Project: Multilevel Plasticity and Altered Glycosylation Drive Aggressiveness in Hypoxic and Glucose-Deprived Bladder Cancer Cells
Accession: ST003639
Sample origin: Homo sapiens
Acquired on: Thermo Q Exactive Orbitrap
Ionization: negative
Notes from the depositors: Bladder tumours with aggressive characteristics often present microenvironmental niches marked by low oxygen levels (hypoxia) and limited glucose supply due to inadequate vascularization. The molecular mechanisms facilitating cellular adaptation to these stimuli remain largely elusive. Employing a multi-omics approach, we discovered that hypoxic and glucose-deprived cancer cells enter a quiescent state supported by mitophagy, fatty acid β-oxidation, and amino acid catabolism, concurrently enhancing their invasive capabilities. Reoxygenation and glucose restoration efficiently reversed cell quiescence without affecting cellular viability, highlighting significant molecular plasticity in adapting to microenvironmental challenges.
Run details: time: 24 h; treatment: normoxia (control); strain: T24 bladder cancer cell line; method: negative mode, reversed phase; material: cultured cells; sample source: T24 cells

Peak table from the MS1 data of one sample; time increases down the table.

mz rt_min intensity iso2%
296.949 0.15 4.9e4 -
92.919 0.15 4.8e4 -
134.987 0.17 4.8e5 -
216.889 0.17 2.2e5 -
356.832 0.17 1.7e5 -
219.863 0.17 1.3e5 -
192.933 0.17 1.1e5 -
218.964 0.17 9.8e4 -
177.941 0.17 9.2e4 -
329.845 0.17 7.8e4 -
101.924 0.17 7.6e4 -
155.026 0.17 7.5e4 -
290.935 0.17 5.2e4 -
119.914 0.19 1.6e5 -
147.939 0.19 1.3e5 -
255.234 0.19 9.8e4 -
328.837 0.19 9.4e4 -
102.922 0.19 8.9e4 -
312.896 0.19 6.4e4 -
136.932 0.19 6.0e4 -
242.917 0.19 5.9e4 -
209.936 0.22 1.4e5 -
140.953 0.22 1.1e5 -
203.937 0.22 1.1e5 -
179.003 0.22 8.1e4 -
305.862 0.24 2.5e5 -
225.002 0.24 2.5e5 -
240.880 0.24 1.8e5 -
184.877 0.24 7.1e4 -
387.843 0.24 5.0e4 -
325.855 0.26 5.4e5 -
184.934 0.26 2.6e5 -
263.890 0.26 2.1e5 -
194.990 0.26 1.6e5 -
287.799 0.26 1.3e5 -
316.802 0.26 9.6e4 -
178.912 0.26 8.4e4 -
456.789 0.26 7.7e4 -
150.977 0.26 5.5e4 -
301.863 0.26 4.9e4 -
213.888 0.28 4.0e5 -
370.870 0.28 2.5e5 -
198.937 0.28 1.4e5 -
147.941 0.28 1.2e5 -
309.861 0.28 7.7e4 -
229.964 0.28 6.7e4 -
256.839 0.28 5.0e4 -
342.845 0.30 2.5e5 -
156.939 0.30 2.5e5 -
151.986 0.30 2.2e5 -
204.864 0.30 1.6e5 -
241.894 0.30 1.2e5 -
341.837 0.30 7.3e4 -
467.836 0.30 4.9e4 -
232.859 0.33 3.0e5 -
211.908 0.33 2.8e5 -
340.837 0.33 1.9e5 -
367.836 0.33 1.7e5 -
498.786 0.33 1.3e5 -
300.833 0.33 1.1e5 -
243.909 0.33 7.4e4 -
526.749 0.33 5.9e4 -
288.807 0.33 5.8e4 -
237.888 0.33 5.7e4 -
296.865 0.33 5.6e4 -
295.833 0.33 5.3e4 -
150.972 0.33 5.0e4 -
300.891 0.35 2.5e5 -
267.899 0.35 1.9e5 -
353.850 0.35 1.2e5 -
174.963 0.35 6.5e4 -
436.818 0.35 6.3e4 -
277.905 0.35 5.9e4 -
257.920 0.35 5.7e4 -
291.867 0.37 1.3e5 -
186.864 0.37 6.4e4 -
134.874 0.37 5.3e4 -
226.918 0.39 4.3e5 -
140.985 0.39 3.5e5 -
267.849 0.39 1.1e5 -
358.974 0.39 7.7e4 -
178.904 0.39 7.0e4 -
167.973 0.41 4.0e5 -
175.959 0.41 3.3e5 -
315.826 0.41 2.8e5 -
299.825 0.41 1.4e5 -
205.923 0.41 1.4e5 -
327.849 0.41 1.3e5 -
188.949 0.41 1.3e5 -
264.874 0.41 1.1e5 -
135.912 0.41 9.9e4 -
327.878 0.41 5.8e4 -
424.819 0.41 5.8e4 -
123.901 0.44 6.3e5 -
195.906 0.44 5.8e5 -
278.854 0.44 4.6e5 -
297.828 0.44 4.3e5 -
222.914 0.44 3.8e5 -
182.955 0.44 3.3e5 -
168.949 0.44 3.2e5 -
